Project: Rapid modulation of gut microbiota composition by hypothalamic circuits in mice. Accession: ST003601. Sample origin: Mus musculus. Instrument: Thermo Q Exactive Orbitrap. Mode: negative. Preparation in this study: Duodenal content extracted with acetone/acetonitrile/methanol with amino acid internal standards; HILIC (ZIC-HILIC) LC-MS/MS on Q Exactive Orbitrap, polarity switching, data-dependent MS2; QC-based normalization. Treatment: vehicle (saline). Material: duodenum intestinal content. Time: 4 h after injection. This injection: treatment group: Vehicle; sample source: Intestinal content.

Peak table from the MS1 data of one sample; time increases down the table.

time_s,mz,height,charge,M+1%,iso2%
183,556.2963,2.6e5,-,-,-
183,245.0125,2.4e5,-,-,-
183,197.9906,1.9e5,-,-,-
183,193.0360,1.8e5,-,-,-
183,91.9906,1.8e5,-,-,-
183,647.3441,1.4e5,-,-,-
183,343.0819,1.2e5,-,-,-
183,133.9929,1.2e5,-,-,-
183,755.5264,1.2e5,1,51,-
183,429.1768,9.0e4,-,-,-
183,182.9752,6.4e4,-,-,-
183,183.0543,5.7e4,-,-,-
183,278.1065,4.9e4,-,-,-
183,136.9712,4.5e4,-,-,-
183,187.0258,4.1e4,-,-,-
183,390.1231,4.0e4,-,-,-
183,229.0876,3.6e4,-,-,-
183,219.9923,3.3e4,-,-,-
186,422.3275,5.1e5,-,-,-
186,182.9973,3.0e5,-,-,-
186,229.0063,2.0e5,-,-,-
186,303.0025,1.2e5,-,-,-
186,479.1922,1.2e5,-,-,-
186,183.0011,9.9e4,-,-,-
186,113.0257,6.0e4,-,-,-
186,106.0057,4.7e4,-,-,-
186,729.5110,4.2e4,-,-,-
186,153.0203,3.9e4,-,-,-
186,228.9017,3.8e4,-,-,-
189,182.9818,3.8e5,-,-,-
189,624.2530,6.8e4,-,-,-
192,91.0019,6.6e5,-,-,-
192,318.9320,3.8e5,-,-,-
196,181.0515,4.8e5,-,-,-
196,224.8037,4.2e5,-,-,-
196,227.0566,3.1e5,-,-,-
196,226.8016,2.7e5,-,-,-
196,112.9815,2.1e5,-,-,-
196,136.9924,1.8e5,-,-,-
196,183.0051,1.7e5,-,-,-
196,88.0045,5.4e4,-,-,-
196,158.0105,4.2e4,-,-,-
199,223.0649,6.7e5,-,-,-
199,527.2669,6.5e5,-,-,-
199,513.3035,6.4e5,-,-,-
199,296.9814,5.0e5,-,-,-
199,261.0070,3.9e5,-,-,-
199,128.3211,3.5e5,-,-,-
199,124.8263,2.2e5,-,-,-
199,265.1475,1.9e5,-,-,-
199,96.0099,1.8e5,-,-,-
199,166.0156,1.6e5,-,-,-
199,497.9922,1.2e5,-,-,-
199,136.8928,1.2e5,-,-,-
199,79.9562,1.1e5,-,-,-
199,68.9941,1.1e5,-,-,-
199,79.9536,1.0e5,-,-,-
199,311.1685,7.2e4,-,-,-
202,245.9842,6.6e5,-,-,-
202,275.0228,5.8e5,-,-,-
202,531.2983,4.6e5,1,45,-
202,134.8959,3.4e5,-,-,-
202,130.9312,2.4e5,-,-,-
202,133.0155,2.3e5,-,-,-
202,155.8752,2.3e5,-,-,-
202,320.1172,2.1e5,-,-,-
202,529.2832,1.9e5,-,-,-
202,554.3159,1.8e5,-,-,-
202,310.9317,1.5e5,-,-,-
202,79.9571,1.4e5,-,-,-
202,124.0164,1.3e5,-,-,-
202,112.9904,9.7e4,-,-,-
202,220.9628,8.5e4,-,-,-
202,139.0048,7.8e4,-,-,-
202,723.4984,7.6e4,-,-,-
202,191.9947,7.5e4,-,-,-
202,159.0673,7.4e4,-,-,-
202,63.9925,7.0e4,-,-,-
202,509.2388,7.0e4,-,-,-
205,685.3405,7.4e5,-,-,-
205,247.0030,7.0e5,-,-,-
205,381.1012,5.9e5,1,14,-
205,553.3366,5.0e5,-,-,-
205,599.3433,3.5e5,-,-,-
205,199.0730,3.3e5,-,-,-
205,218.0132,3.3e5,-,-,-
205,159.0310,2.3e5,-,-,-
205,91.9907,1.8e5,-,-,-
205,221.0304,1.4e5,-,-,-
205,225.0443,1.3e5,-,-,-
205,393.1950,1.2e5,-,-,-
205,100.0049,1.0e5,-,-,-
205,118.9053,9.5e4,-,-,-
205,157.8730,9.2e4,-,-,-
205,84.0095,7.5e4,-,-,-
205,125.0005,5.8e4,-,-,-
205,137.0004,4.8e4,-,-,-
209,251.0521,4.5e5,-,-,-
209,119.0362,3.9e5,-,-,-
209,144.0677,3.8e5,-,-,-
209,169.0515,2.6e5,-,-,-
209,196.0080,2.1e5,-,-,-
209,167.0393,1.8e5,-,-,-
209,695.4673,1.6e5,-,-,-
209,241.0123,1.6e5,-,-,-
209,689.3609,1.4e5,-,-,-
209,94.0054,8.6e4,-,-,-
209,142.9996,7.3e4,-,-,-
209,244.9855,6.6e4,-,-,-
209,110.0008,6.2e4,-,-,-
209,207.0514,6.2e4,-,-,-
209,182.9228,6.0e4,-,-,-
209,156.0063,5.8e4,-,-,-
209,136.0164,5.4e4,-,-,-
209,115.0413,3.8e4,-,-,-
209,160.0415,3.7e4,-,-,-
212,209.0421,4.1e5,-,-,-
212,239.0775,2.7e5,-,-,-
212,135.0325,2.1e5,-,-,-
212,131.0361,1.9e5,-,-,-
212,170.0469,1.5e5,-,-,-
212,182.0234,1.4e5,-,-,-
212,263.0381,1.1e5,-,-,-
212,645.3443,1.1e5,-,-,-
212,175.0259,9.3e4,-,-,-
212,161.0469,5.8e4,-,-,-
212,138.0321,5.8e4,-,-,-
212,205.0358,4.2e4,-,-,-
212,89.0026,2.8e4,-,-,-
212,166.0517,2.7e4,-,-,-
215,247.0629,1.6e5,-,-,-
215,71.0139,1.4e5,-,-,-
215,161.0273,5.8e4,-,-,-
215,115.0221,5.8e4,-,-,-
215,542.3146,5.5e4,-,-,-
215,308.1534,4.6e4,-,-,-
215,183.0340,4.2e4,-,-,-
215,121.0307,4.0e4,-,-,-
215,173.0474,3.7e4,-,-,-
218,351.0692,1.9e5,-,-,-
218,187.0428,1.4e5,-,-,-
218,140.0113,5.1e4,-,-,-
218,90.9902,3.5e4,-,-,-
218,163.0160,3.1e4,-,-,-
222,134.8663,6.0e5,-,-,-
222,136.8643,3.2e5,-,-,-
222,131.0474,2.7e5,-,-,-
222,148.0250,8.5e4,-,-,-
222,330.0242,6.2e4,-,-,-
222,302.1357,5.9e4,-,-,-
222,167.0029,3.8e4,-,-,-
225,212.0418,5.9e5,-,-,-
225,245.9841,2.2e5,-,-,-
225,150.0362,2.1e5,-,-,-
225,474.2021,1.2e5,-,-,-
225,268.0306,1.1e5,-,-,-
225,189.8586,7.9e4,-,-,-
225,217.0834,7.4e4,-,-,-
225,63.9925,6.3e4,-,-,-
225,138.8613,6.3e4,-,-,-
225,286.0417,4.3e4,-,-,-
225,137.0003,4.1e4,-,-,-
228,367.0930,3.8e5,-,-,-
228,304.0971,3.4e5,-,-,-
228,229.0062,1.9e5,-,-,-
228,671.4653,1.3e5,1,41,-
228,187.8616,1.0e5,-,-,-
228,236.0050,9.1e4,-,-,-
228,118.0240,8.9e4,-,-,-
228,61.9868,8.1e4,-,-,-
228,546.2564,7.5e4,-,-,-
228,176.0032,6.8e4,-,-,-
228,107.9950,5.5e4,-,-,-
228,140.0365,5.1e4,-,-,-
228,378.1595,3.7e4,-,-,-
231,283.0821,2.2e5,-,-,-
231,803.3954,9.6e4,-,-,-
231,340.0742,9.0e4,-,-,-
231,342.0712,3.4e4,-,-,-
231,187.0984,2.9e4,-,-,-
231,164.0477,2.2e4,-,-,-
235,699.4990,7.9e4,-,-,-
235,181.9959,4.9e4,-,-,-
235,136.0527,4.0e4,-,-,-
238,647.3446,5.6e4,-,-,-
238,498.5810,5.1e4,-,-,-
238,348.1239,4.5e4,-,-,-
238,532.3013,3.4e4,-,-,-
238,122.0259,2.4e4,-,-,-
241,366.9848,1.1e5,-,-,-
241,249.0551,7.8e4,-,-,-
241,150.9926,7.7e4,-,-,-
241,543.2782,5.1e4,-,-,-
241,109.0419,4.5e4,-,-,-
241,146.0371,2.9e4,-,-,-
244,498.3046,6.9e5,-,-,-
244,499.3082,4.2e5,-,-,-
244,507.2225,3.6e5,1,27,-
244,499.3305,1.7e5,-,-,-
244,258.9913,1.6e5,-,-,-
244,498.3494,1.3e5,-,-,-
244,498.5940,5.4e4,-,-,-
244,70.9484,3.0e4,-,-,-
244,183.9873,2.6e4,-,-,-
248,498.2593,5.0e5,-,-,-
248,201.0234,1.4e5,-,-,-
248,194.9975,1.0e5,-,-,-
248,277.5073,5.5e4,-,-,-
248,158.0833,3.8e4,-,-,-
248,578.2293,3.6e4,-,-,-
248,466.2602,2.9e4,-,-,-
248,138.9719,2.6e4,-,-,-
248,310.9317,2.1e4,-,-,-
251,498.3387,2.2e5,-,-,-
251,80.9655,1.3e5,-,-,-
251,182.9707,3.4e4,-,-,-
254,484.2736,2.5e5,1,25,-
254,91.9907,1.4e5,-,-,-
254,209.0672,1.0e5,-,-,-
254,494.3130,5.5e4,-,-,-
254,453.2869,3.3e4,-,-,-
257,259.0931,7.5e4,-,-,-
257,394.1540,4.5e4,-,-,-
257,221.0128,3.4e4,-,-,-
257,79.9563,3.4e4,-,-,-
261,512.2997,3.1e5,-,-,-
261,229.0062,1.7e5,-,-,-
261,217.0833,1.7e5,-,-,-
261,512.3195,8.9e4,-,-,-
261,226.0030,8.1e4,-,-,-
261,765.3890,7.4e4,-,-,-
261,716.3821,5.4e4,-,-,-
261,295.1220,4.1e4,-,-,-
264,135.0322,5.5e5,-,-,-
264,128.0704,1.3e5,-,-,-
264,225.0077,9.9e4,-,-,-
267,828.4008,7.7e4,-,-,-
271,182.9818,3.8e5,-,-,-
271,556.3325,2.9e5,1,33,-
271,510.2529,2.0e5,-,-,-
271,561.2753,4.1e4,-,-,-
271,545.2780,4.0e4,-,-,-
274,136.0294,6.7e5,-,-,-
274,329.1030,5.1e5,1,21,-
274,511.2543,2.7e5,-,-,-
274,528.2625,2.1e5,1,32,-
274,251.0595,1.6e5,-,-,-
274,218.0672,1.6e5,-,-,-
274,769.5050,8.4e4,-,-,-
274,771.5203,7.8e4,1,62,-
274,302.0661,7.1e4,-,-,-
274,487.2368,6.9e4,-,-,-
274,90.9933,4.9e4,-,-,-
274,91.0165,2.7e4,-,-,-
277,745.5035,6.7e5,1,50,-
277,773.5364,4.6e5,1,46,-
277,171.0089,3.9e5,-,-,-
277,279.9952,3.3e5,-,-,-
277,131.0360,2.9e5,-,-,-
277,225.0626,1.5e5,-,-,-
277,288.1199,1.3e5,-,-,-
277,173.0059,1.2e5,-,-,-
277,156.0314,9.9e4,-,-,-
277,183.0570,5.9e4,-,-,-
277,324.0968,5.7e4,-,-,-
277,542.3146,5.6e4,-,-,-
277,277.0232,3.9e4,-,-,-
277,91.0223,3.4e4,-,-,-
280,180.9821,7.5e5,-,-,-
280,263.0380,2.8e5,-,-,-
280,337.0388,2.4e5,1,16,-
280,71.0139,2.3e5,-,-,-
280,775.5508,2.1e5,1,52,-
280,113.0257,2.1e5,-,-,-
280,278.9856,1.1e5,-,-,-
280,290.0812,9.7e4,-,-,-
280,241.0469,9.3e4,-,-,-
280,396.0906,8.3e4,-,-,-
280,296.0810,7.5e4,-,-,-
280,474.2023,7.5e4,-,-,-
280,85.0299,7.5e4,-,-,-
280,183.0551,7.1e4,-,-,-
280,761.5371,6.7e4,-,-,-
280,172.0275,6.1e4,-,-,-
280,159.0673,6.1e4,-,-,-
280,265.1475,4.8e4,-,-,-
280,163.0160,4.3e4,-,-,-
280,439.1602,4.3e4,-,-,-
280,136.8929,4.1e4,-,-,-
280,564.2136,4.1e4,-,-,-
280,145.9247,3.8e4,-,-,-
280,162.8950,3.6e4,-,-,-
280,309.1015,3.6e4,-,-,-
280,528.2991,2.4e4,-,-,-
284,119.0362,6.7e5,-,-,-
284,146.0293,6.1e5,-,-,-
284,134.0484,4.6e5,-,-,-
284,239.0773,3.8e5,-,-,-
284,228.9851,2.4e5,-,-,-
284,103.0047,2.0e5,-,-,-
284,533.1653,1.9e5,1,33,-
284,276.9886,1.6e5,-,-,-
284,182.0467,1.5e5,-,-,-
284,160.0447,1.2e5,-,-,-
284,124.0164,1.1e5,-,-,-
284,186.0419,1.0e5,-,-,-
284,113.0005,1.0e5,-,-,-
284,101.0254,9.5e4,-,-,-
284,138.0320,8.4e4,-,-,-
284,167.0359,8.0e4,-,-,-
284,126.9062,6.9e4,-,-,-
284,114.0209,6.8e4,-,-,-
284,499.2729,6.6e4,-,-,-
284,385.2096,6.1e4,-,-,-
284,156.0062,6.0e4,-,-,-
284,204.0882,5.8e4,-,-,-
284,137.0255,5.5e4,-,-,-
284,85.0047,5.4e4,-,-,-
284,138.9719,5.3e4,-,-,-
284,109.0419,5.2e4,-,-,-
284,330.0240,4.8e4,-,-,-
284,139.0160,4.8e4,-,-,-
284,115.9219,4.8e4,-,-,-
284,325.1842,4.8e4,-,-,-
284,453.2857,4.6e4,-,-,-
284,140.9874,4.2e4,-,-,-
284,647.3451,4.1e4,-,-,-
284,136.9756,4.1e4,-,-,-
284,721.5035,3.2e4,-,-,-
284,166.0267,2.7e4,-,-,-
284,175.0034,2.1e4,-,-,-
287,182.9821,4.1e5,-,-,-
287,291.0832,4.1e5,-,-,-
287,169.0516,3.2e5,1,10,-
287,83.0255,3.1e5,-,-,-
287,163.0622,2.0e5,-,-,-
287,84.9912,1.7e5,-,-,-
287,265.0825,1.6e5,-,-,-
287,99.0096,1.5e5,-,-,-
287,245.0778,1.4e5,-,-,-
287,134.8959,1.1e5,-,-,-
287,509.2391,9.9e4,-,-,-
287,155.8753,8.9e4,-,-,-
287,259.0222,8.4e4,-,-,-
287,199.0383,8.4e4,-,-,-
287,112.9911,8.3e4,-,-,-
287,241.0125,8.0e4,-,-,-
287,138.0209,6.6e4,-,-,-
287,157.8730,5.9e4,-,-,-
287,286.0415,5.7e4,-,-,-
287,243.0092,5.4e4,-,-,-
287,165.0428,5.2e4,-,-,-
287,133.0519,5.2e4,-,-,-
287,329.0826,5.2e4,-,-,-
287,347.1352,5.1e4,-,-,-
287,162.0319,4.4e4,-,-,-
287,63.9925,4.2e4,-,-,-
287,188.9504,3.7e4,-,-,-
287,110.9770,3.6e4,-,-,-
287,138.0573,3.6e4,-,-,-
287,99.9268,3.3e4,-,-,-
287,211.0361,2.5e4,-,-,-
290,250.0680,4.6e5,-,-,-
290,136.8643,3.4e5,-,-,-
290,281.0541,2.4e5,-,-,-
290,157.0283,2.1e5,-,-,-
290,130.9312,1.8e5,-,-,-
290,211.0021,1.7e5,-,-,-
290,223.0498,1.6e5,-,-,-
290,236.0602,1.4e5,-,-,-
290,308.0732,1.1e5,-,-,-
290,702.3658,1.0e5,-,-,-
290,84.0096,9.8e4,-,-,-
290,238.0206,9.4e4,-,-,-
290,137.9679,8.9e4,-,-,-
290,150.0362,7.7e4,-,-,-
290,153.0205,7.6e4,-,-,-
290,82.9465,7.3e4,-,-,-
290,126.0209,6.8e4,-,-,-
290,140.0114,6.5e4,-,-,-
290,283.0515,6.0e4,-,-,-
290,131.0726,5.6e4,-,-,-
290,163.0262,5.3e4,-,-,-
290,146.0372,4.2e4,-,-,-
290,121.0308,3.8e4,-,-,-
290,166.0520,3.8e4,-,-,-
290,228.9024,3.7e4,-,-,-
290,148.0251,3.5e4,-,-,-
290,190.9294,3.3e4,-,-,-
290,165.0204,3.3e4,-,-,-
290,128.0114,3.2e4,-,-,-
290,187.9424,3.1e4,-,-,-
290,129.0400,3.0e4,-,-,-
290,186.0782,2.8e4,-,-,-
293,211.0288,5.9e5,1,8,-
293,162.8402,3.7e5,-,-,-
293,231.9318,3.4e5,-,-,-
293,182.9978,3.1e5,-,-,-
293,507.2227,2.9e5,1,27,-
293,245.9840,2.6e5,-,-,-
